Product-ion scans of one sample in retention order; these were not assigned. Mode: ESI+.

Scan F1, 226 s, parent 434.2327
over 33%: 215.972 245.010. 8 to 33%: 130.958 187.977 216.975 246.015. up to 8%: 172.987 191.126 199.976 244.009.

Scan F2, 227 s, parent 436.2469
over 33%: 215.968 245.012. 8 to 33%: 130.960 187.975 199.975 216.971 246.017 393.234. up to 8%: 247.027 366.181.

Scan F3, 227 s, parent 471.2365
over 33%: 70.023 260.982. 8 to 33%: 86.013 95.038 102.017 135.985 176.016 212.049 278.992 282.991.

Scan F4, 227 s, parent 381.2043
over 33%: 188.959 189.965 190.990 192.012. 8 to 33%: 79.008 81.023 105.018 107.035 109.049 129.007.

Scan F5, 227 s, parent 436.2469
over 33%: 215.974 245.012. 8 to 33%: 70.021 95.036 105.969 187.977 199.979 216.977 246.013 246.035.

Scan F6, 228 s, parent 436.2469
over 33%: 187.974 215.972 245.009. 8 to 33%: 162.037 172.993 188.984 199.984 216.976 246.007 418.195.

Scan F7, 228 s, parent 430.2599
over 33%: 398.185. 8 to 33%: 187.981 399.185. up to 8%: 95.039 114.016 160.993 188.986 189.994 205.987 400.192.

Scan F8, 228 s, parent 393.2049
over 33%: 119.037 203.029 204.031. 8 to 33%: 71.044 81.023 96.041 176.019 202.976 204.014 205.041.

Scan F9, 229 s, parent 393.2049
over 33%: 203.026. 8 to 33%: 69.027 119.035 202.974 204.010 204.036. up to 8%: 107.038 176.026 205.006 257.075.

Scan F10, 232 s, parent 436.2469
over 33%: 215.972 245.013. 8 to 33%: 81.024 187.976 199.976 230.028 246.014 247.054 256.998 321.126.

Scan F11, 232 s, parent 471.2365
over 33%: 70.021 260.981. 8 to 33%: 68.005 86.013 110.021 203.027 204.008 261.987 263.122 278.991.

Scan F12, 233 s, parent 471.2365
over 33%: 70.023 260.984. 8 to 33%: 68.008 86.013 95.038 261.986 278.993. up to 8%: 119.038 172.933 263.122.

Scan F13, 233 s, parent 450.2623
over 33%: 258.021. 8 to 33%: 119.037 244.037 259.019 260.031. up to 8%: 81.024 232.046 259.091 393.225 420.170.

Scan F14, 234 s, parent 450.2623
over 33%: 258.018. 8 to 33%: 81.028 215.026 244.043 259.020 260.031 283.062 315.069 420.164. up to 8%: 256.061.

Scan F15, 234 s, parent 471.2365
over 33%: 70.022 260.981. 8 to 33%: 68.007 86.015 261.985 278.993. up to 8%: 72.014 95.037 204.010 279.114.

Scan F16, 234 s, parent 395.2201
over 33%: 203.028. 8 to 33%: 95.036 151.000 175.032 202.980 204.031 206.025 207.059 285.106 395.217.

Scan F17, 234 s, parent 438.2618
over 33%: 69.026 107.038 130.997 170.031 204.033 230.023 233.047 393.199. 8 to 33%: 245.037 313.115.

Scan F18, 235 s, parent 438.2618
over 33%: 69.028 218.019 230.024 410.214. 8 to 33%: 158.005 232.023 242.035 248.034 249.104 421.193.

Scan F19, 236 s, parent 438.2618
over 33%: 107.081 221.993 226.067 230.074 245.095 246.069 247.104 248.120 374.254 438.259.

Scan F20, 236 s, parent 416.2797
over 33%: 69.025 95.037 151.982 208.042. 8 to 33%: 55.014 57.028 81.024 83.039 123.988 180.049.

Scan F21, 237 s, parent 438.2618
over 33%: 67.050 96.086 109.102 130.054 219.074 230.066 241.093 393.248 410.255 438.260.

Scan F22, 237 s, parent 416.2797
over 33%: 55.052 81.068 95.084 152.030 208.093. 8 to 33%: 57.068 69.068 126.051 154.045 180.098.

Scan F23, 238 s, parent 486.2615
over 33%: 84.982 109.051 110.019 113.007 114.015 114.050 121.051 210.034 225.074 238.045.

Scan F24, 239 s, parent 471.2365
over 33%: 70.022 86.015 260.983. 8 to 33%: 68.007 95.040 102.019 110.023 112.038 191.126 261.983.

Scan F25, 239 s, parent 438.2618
over 33%: 69.032 83.037 86.047 97.024 149.075 220.050 230.020 246.012 289.134 421.260.

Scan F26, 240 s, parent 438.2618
over 33%: 114.101 192.024 229.096 247.115 248.102 249.119 393.249 394.258 421.278 422.303.

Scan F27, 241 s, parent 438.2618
over 33%: 121.099 133.099 135.121 147.116 151.048 193.092 203.070 226.023 230.077 247.108.

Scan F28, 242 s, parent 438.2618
over 33%: 86.050 107.034 162.002 206.050 218.022 230.022 241.040 247.052 249.076 249.099.

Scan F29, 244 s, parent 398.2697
over 33%: 119.037 123.990 208.043. 8 to 33%: 57.031 151.986 180.050 207.061 209.045 219.034 274.089.

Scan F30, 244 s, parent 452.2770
over 33%: 70.023 263.120. 8 to 33%: 86.011 119.034 159.981 242.063 244.037 251.052 263.060 264.031.

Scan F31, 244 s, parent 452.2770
over 33%: 70.066 263.175. 8 to 33%: 204.096 209.122 244.092 245.114 261.158 263.119 425.290 435.366.

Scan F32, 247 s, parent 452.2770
over 33%: 70.065 263.177. 8 to 33%: 95.084 179.082 244.097 245.103 247.104 262.067 265.052 330.217.

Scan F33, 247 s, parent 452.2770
over 33%: 135.117 206.099 208.118 244.089 245.097 263.177 436.268 452.276. 8 to 33%: 125.020 171.079.

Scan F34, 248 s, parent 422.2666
over 33%: 230.077. 8 to 33%: 231.078 407.263. up to 8%: 83.088 109.098 185.131 233.087 234.097 389.256 408.273.

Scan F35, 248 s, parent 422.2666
over 33%: 230.023. 8 to 33%: 55.013 71.939 231.023 232.023 407.220. up to 8%: 173.016 235.088 236.032 267.056.

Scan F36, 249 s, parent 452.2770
over 33%: 70.021 123.067 263.123. 8 to 33%: 81.027 119.034 189.110 231.020 245.041 265.141 342.112.

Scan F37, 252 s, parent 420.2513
over 33%: 230.078. 8 to 33%: 99.075 119.082 231.080 296.125. up to 8%: 105.069 115.111 163.152 174.020 203.089.

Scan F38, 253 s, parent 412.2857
over 33%: 119.036 221.076 222.058. 8 to 33%: 71.043 95.039 123.991 150.999 151.983 194.063 288.108.

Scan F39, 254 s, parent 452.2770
over 33%: 244.099 263.176. 8 to 33%: 69.071 70.064 219.049 232.094 258.108 263.133 364.175 452.273.

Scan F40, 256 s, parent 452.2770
over 33%: 70.067 263.174. 8 to 33%: 83.049 119.084 123.049 191.180 244.092 261.117 263.135 452.279.

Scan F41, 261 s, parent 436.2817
over 33%: 244.096. 8 to 33%: 230.087 245.094 246.098 340.153. up to 8%: 116.057 173.996 208.110 217.028 249.120.

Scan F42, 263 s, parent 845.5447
over 33%: 434.268. 8 to 33%: 244.093 435.270 436.281. up to 8%: 112.084 245.097 437.286.

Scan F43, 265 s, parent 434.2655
over 33%: 244.095. 8 to 33%: 216.026 243.080 245.096. up to 8%: 81.073 107.087 121.104 188.032 215.084 229.094.

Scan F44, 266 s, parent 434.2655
over 33%: 244.092. 8 to 33%: 216.024 245.094. up to 8%: 107.083 109.106 140.009 246.094 315.139 321.176 373.217.

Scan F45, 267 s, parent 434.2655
over 33%: 244.092 245.095. 8 to 33%: 216.028 246.111. up to 8%: 69.069 95.088 107.082 119.084 246.094 417.252.

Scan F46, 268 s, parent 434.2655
over 33%: 244.092. 8 to 33%: 243.075 245.093. up to 8%: 93.068 191.175 202.042 216.024 245.064 271.104 272.125.

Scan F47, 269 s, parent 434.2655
over 33%: 244.092 245.097. 8 to 33%: 188.031. up to 8%: 200.160 216.022 243.072 244.054 273.122 299.143 315.742.

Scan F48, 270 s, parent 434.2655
over 33%: 244.092. 8 to 33%: 107.083 163.145 216.026 243.074 245.090 246.098. up to 8%: 119.084 188.038 232.092.

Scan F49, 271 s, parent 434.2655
over 33%: 244.092. 8 to 33%: 119.087 188.028 216.027 245.096. up to 8%: 88.018 95.089 109.103 202.043 245.068.

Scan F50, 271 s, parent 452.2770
over 33%: 70.063 263.176. 8 to 33%: 70.020 95.084 177.069 246.073 265.187 295.132 324.048 452.272.

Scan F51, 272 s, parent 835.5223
over 33%: 593.298 625.325 643.335 644.338. 8 to 33%: 191.178 433.141 594.307 626.332 645.345 835.522.

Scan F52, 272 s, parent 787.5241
over 33%: 545.297 577.324 595.334 596.338. 8 to 33%: 385.135 546.306 563.312 578.330 597.337 787.519.

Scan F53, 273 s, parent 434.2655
over 33%: 244.092. 8 to 33%: 243.076 245.096. up to 8%: 69.067 93.069 174.050 215.077 280.179 365.229 422.255.

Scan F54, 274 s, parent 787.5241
over 33%: 545.302 577.324 595.340 596.341. 8 to 33%: 385.136 546.302 578.333 597.343 787.527. up to 8%: 563.310.

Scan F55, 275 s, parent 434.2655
over 33%: 244.096. 8 to 33%: 95.085 216.027 245.095. up to 8%: 94.072 176.030 188.067 210.077 215.080 247.109.

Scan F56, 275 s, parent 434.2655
over 33%: 244.092. 8 to 33%: 245.093 246.098. up to 8%: 95.082 216.025 232.096 243.075 247.103 347.318 404.212.

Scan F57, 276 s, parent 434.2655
over 33%: 244.092. 8 to 33%: 119.085 216.025 243.079 245.095. up to 8%: 70.071 85.099 93.070 188.033 215.078.

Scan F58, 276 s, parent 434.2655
over 33%: 244.093. 8 to 33%: 188.032 243.073 245.095. up to 8%: 95.086 119.083 163.150 191.069 216.032 232.142.

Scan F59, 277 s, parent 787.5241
over 33%: 545.300 577.326 595.336 596.341 787.523. 8 to 33%: 385.142 546.303 563.309 578.334 597.342.

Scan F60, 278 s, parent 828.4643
over 33%: 796.441 797.442. 8 to 33%: 798.444 828.466. up to 8%: 173.023 437.287 460.294 688.388 779.430 799.457.

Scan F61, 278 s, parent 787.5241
over 33%: 545.302 546.301 577.327 595.340 596.341 787.525. 8 to 33%: 191.178 385.136 578.333 769.510.

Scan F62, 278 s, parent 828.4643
over 33%: 796.445 797.448. 8 to 33%: 798.449 828.473. up to 8%: 250.105 408.195 434.269 442.232 784.397 799.447.

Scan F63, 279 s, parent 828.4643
over 33%: 796.439 797.444 828.467. 8 to 33%: 798.445. up to 8%: 114.047 191.175 381.313 395.240 512.200 799.445.

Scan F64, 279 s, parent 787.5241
over 33%: 545.298 577.326 578.328 595.337 596.339 787.523. 8 to 33%: 353.109 385.147 546.307 737.498.

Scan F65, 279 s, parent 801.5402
over 33%: 559.318 609.353 610.354 801.541. 8 to 33%: 191.175 399.152 560.315 591.336 592.349 611.358.

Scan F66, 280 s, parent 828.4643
over 33%: 796.436 797.442. 8 to 33%: 798.441 828.465. up to 8%: 195.053 214.043 484.298 635.253 780.414 799.423.

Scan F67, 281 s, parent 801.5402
over 33%: 591.350 609.357 610.358 801.544. 8 to 33%: 399.157 400.158 559.317 560.324 592.344 611.359.

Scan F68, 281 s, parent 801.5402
over 33%: 559.319 591.341 609.354 801.540. 8 to 33%: 399.159 560.323 577.322 592.342 610.361 770.511.

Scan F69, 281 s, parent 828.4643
over 33%: 796.441 797.444 828.466. 8 to 33%: 798.445. up to 8%: 140.066 164.030 191.179 386.136 588.234 793.549.

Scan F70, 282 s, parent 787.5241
over 33%: 545.297 577.324 595.338 596.337. 8 to 33%: 385.135 546.298 578.333 597.345 737.488 787.518.

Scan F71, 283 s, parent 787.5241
over 33%: 545.296 577.325 595.336 596.343 787.522. 8 to 33%: 353.113 385.139 546.310 578.330 597.340.

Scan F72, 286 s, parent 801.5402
over 33%: 591.341 609.354 610.355 801.540. 8 to 33%: 191.182 399.155 559.320 592.346 611.355 783.520.

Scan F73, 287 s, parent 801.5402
over 33%: 559.316 591.344 609.353 610.354 801.534. 8 to 33%: 399.154 560.317 592.345 611.369 783.528.

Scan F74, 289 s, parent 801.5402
over 33%: 591.345 609.352 801.540. 8 to 33%: 191.175 399.159 559.316 560.316 592.348 610.353 611.355.

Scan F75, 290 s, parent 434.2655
over 33%: 244.094. 8 to 33%: 216.025 245.099 258.112. up to 8%: 81.070 95.088 97.100 243.082 243.104 244.135.

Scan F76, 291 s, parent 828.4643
over 33%: 796.438 797.447 828.466. 8 to 33%: 136.050 434.269 780.436 798.436. up to 8%: 143.084 619.298 786.426.

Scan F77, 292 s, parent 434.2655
over 33%: 244.093. 8 to 33%: 188.031 216.028 230.038 245.097. up to 8%: 170.112 175.080 211.108 315.349 316.134.

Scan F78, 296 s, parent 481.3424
over 33%: 291.208 463.329 464.333 481.340. 8 to 33%: 91.933 119.083 221.127 289.157 292.209 465.336.

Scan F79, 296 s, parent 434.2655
over 33%: 244.093. 8 to 33%: 81.069 91.054 245.098. up to 8%: 107.089 137.138 152.151 202.054 247.035 364.304.

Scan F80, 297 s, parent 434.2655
over 33%: 244.094. 8 to 33%: 163.146 232.093 245.095. up to 8%: 175.026 189.057 242.077 245.066 311.156 321.172.

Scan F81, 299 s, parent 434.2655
over 33%: 244.094. 8 to 33%: 105.068 216.026 243.077 245.095 247.106. up to 8%: 109.106 133.104 135.113 189.036.

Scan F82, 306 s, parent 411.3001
over 33%: 119.085 151.049 221.129. 8 to 33%: 109.099 190.161 222.110 222.132. up to 8%: 123.052 135.113 217.094.

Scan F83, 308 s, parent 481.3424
over 33%: 291.207 463.332 481.339. 8 to 33%: 71.084 221.133 273.156 289.155 290.162 292.207 464.333.

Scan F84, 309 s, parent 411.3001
over 33%: 119.086 221.129. 8 to 33%: 151.048 222.130. up to 8%: 166.047 189.163 203.080 222.107 224.147 296.144.

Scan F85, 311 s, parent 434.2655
over 33%: 244.094. 8 to 33%: 188.036 216.021 245.098. up to 8%: 64.976 95.060 105.067 164.918 247.110 255.987.

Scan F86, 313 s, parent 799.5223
over 33%: 609.353 799.528. 8 to 33%: 559.321 589.346 591.338 592.347 610.350 749.481 767.495 768.498.

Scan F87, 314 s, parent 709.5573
over 33%: 709.558. up to 8%: 132.107 140.083 200.073 203.031 248.063 257.035 319.151 380.180 393.203.

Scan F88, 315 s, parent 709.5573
over 33%: 709.558. up to 8%: 95.083 97.097 131.081 136.043 164.041 217.063 393.207 488.227 597.393.

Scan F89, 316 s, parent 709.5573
over 33%: 709.558. up to 8%: 165.058 193.120 259.109 268.130 333.275 352.186 427.221 489.237 503.245.

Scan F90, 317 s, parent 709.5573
over 33%: 709.557. up to 8%: 132.100 161.132 280.253 321.042 394.202 415.335 418.150 506.305 552.317.

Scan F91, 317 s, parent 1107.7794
over 33%: 1107.776. up to 8%: 132.103 200.988 345.205 346.208 399.201 445.304 452.271 511.228 756.392.

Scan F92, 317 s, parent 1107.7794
over 33%: 1107.782. up to 8%: 155.077 286.904 481.303 533.291 683.304 694.372 974.577 1020.612 1077.638.

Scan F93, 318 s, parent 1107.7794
over 33%: 1107.781. up to 8%: 103.098 204.112 396.195 435.260 446.268 455.820 539.287 686.452 1062.357.

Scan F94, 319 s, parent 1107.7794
over 33%: 1107.782. up to 8%: 158.963 192.179 419.043 491.234 639.322 667.463 762.409 801.458 927.670.

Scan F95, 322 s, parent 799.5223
over 33%: 799.518. 8 to 33%: 399.152 559.312 591.334 592.341 609.355 610.359 767.499 781.505 782.521.

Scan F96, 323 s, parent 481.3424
over 33%: 291.204 463.331 464.333 481.342. 8 to 33%: 119.081 121.099 126.100 221.127 292.211 465.336.

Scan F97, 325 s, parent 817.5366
over 33%: 441.224 442.225 455.239 817.540. 8 to 33%: 81.070 104.104 305.165 456.237 786.510. up to 8%: 785.492.

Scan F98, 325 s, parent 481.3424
over 33%: 291.207 463.330 464.331 481.340. 8 to 33%: 95.083 152.146 289.152 291.167 292.208 293.213.

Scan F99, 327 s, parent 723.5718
over 33%: 723.575. up to 8%: 54.021 137.097 147.117 152.042 319.155 357.192 514.259 575.322 693.397.

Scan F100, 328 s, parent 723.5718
over 33%: 723.574. up to 8%: 85.065 95.083 132.104 137.129 149.127 163.105 190.129 358.171 445.240.

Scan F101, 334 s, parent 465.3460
over 33%: 277.188 465.343. 8 to 33%: 203.078 204.084 273.157. up to 8%: 58.061 119.081 273.128 395.264 450.317.

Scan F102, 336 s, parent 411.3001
over 33%: 119.085 221.128. 8 to 33%: 95.087 151.050 153.067 222.129 287.175. up to 8%: 69.069 194.118 393.252.

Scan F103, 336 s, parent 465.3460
over 33%: 277.189 465.346. 8 to 33%: 203.078 204.086 273.158 278.194. up to 8%: 119.087 265.185 343.233 449.314.

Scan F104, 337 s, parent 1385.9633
over 33%: 1385.969. up to 8%: 248.101 313.784 332.121 723.561 1012.527 1153.765 1216.364 1379.665 1382.918.

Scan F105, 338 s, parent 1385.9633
over 33%: 1385.970. up to 8%: 133.104 504.364 555.320 619.440 670.491 683.494 883.594 1153.745 1373.483.

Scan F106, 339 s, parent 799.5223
over 33%: 799.525. 8 to 33%: 119.084 206.115 559.317 591.339 593.354 609.353 610.361 749.492 781.508.

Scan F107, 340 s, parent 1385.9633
over 33%: 1385.966. up to 8%: 260.134 345.202 554.231 620.429 669.518 686.398 1061.764 1212.649 1378.028.

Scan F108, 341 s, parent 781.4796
over 33%: 731.441 733.452 765.481 781.482. 8 to 33%: 417.259 573.287 591.341 749.445 751.464 763.466.

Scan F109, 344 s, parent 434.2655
over 33%: 244.094. 8 to 33%: 70.065 202.043 215.063 217.077 230.083 234.103 245.094. up to 8%: 271.120 364.373.

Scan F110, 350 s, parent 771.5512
over 33%: 393.202. 8 to 33%: 203.032 356.037 394.206. up to 8%: 191.029 191.178 289.146 371.216 740.422 741.418.

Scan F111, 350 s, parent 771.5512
over 33%: 393.204 394.208. 8 to 33%: 109.101 191.032 203.030 205.048 219.024 356.041 740.408 741.421.

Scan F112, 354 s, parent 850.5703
over 33%: 850.573. 8 to 33%: 800.530 801.547 819.557 832.568 833.567. up to 8%: 323.233 457.216 818.550 834.567.

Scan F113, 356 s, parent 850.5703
over 33%: 850.570. 8 to 33%: 800.541 818.549 819.538. up to 8%: 412.203 640.378 801.539 802.536 820.551 832.555.

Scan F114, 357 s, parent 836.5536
over 33%: 836.552. 8 to 33%: 158.963 530.276 594.354 786.516 788.532 804.522 806.535 818.548 820.554.

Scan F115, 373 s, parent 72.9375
over 33%: 55.934. 8 to 33%: 72.938. up to 8%: 62.993.

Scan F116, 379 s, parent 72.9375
over 33%: 55.935 56.939. 8 to 33%: 69.936.

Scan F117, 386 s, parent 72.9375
over 33%: 50.014 55.932.

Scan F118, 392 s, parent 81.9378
over 33%: 55.935. 8 to 33%: 53.938 56.051 56.943 69.939. up to 8%: 56.964 63.976.

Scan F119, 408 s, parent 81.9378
over 33%: 55.934. 8 to 33%: 58.068 68.452. up to 8%: 56.942.

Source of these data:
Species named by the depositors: Marine sponges, algae and tunicates
Study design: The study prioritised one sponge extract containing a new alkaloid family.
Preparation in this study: Ethanol extracts partitioned with n-BuOH, analysed by UPLC-QTOF-MS/MS (Agilent 6545); pure compounds run as authentic standards.
Sample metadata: material: marine sponge n-BuOH extract; method: UPLC-QTOF MS/MS, Agilent 6545; extract: n-BuOH partition of EtOH extract
Title: Marine Specimens Lab
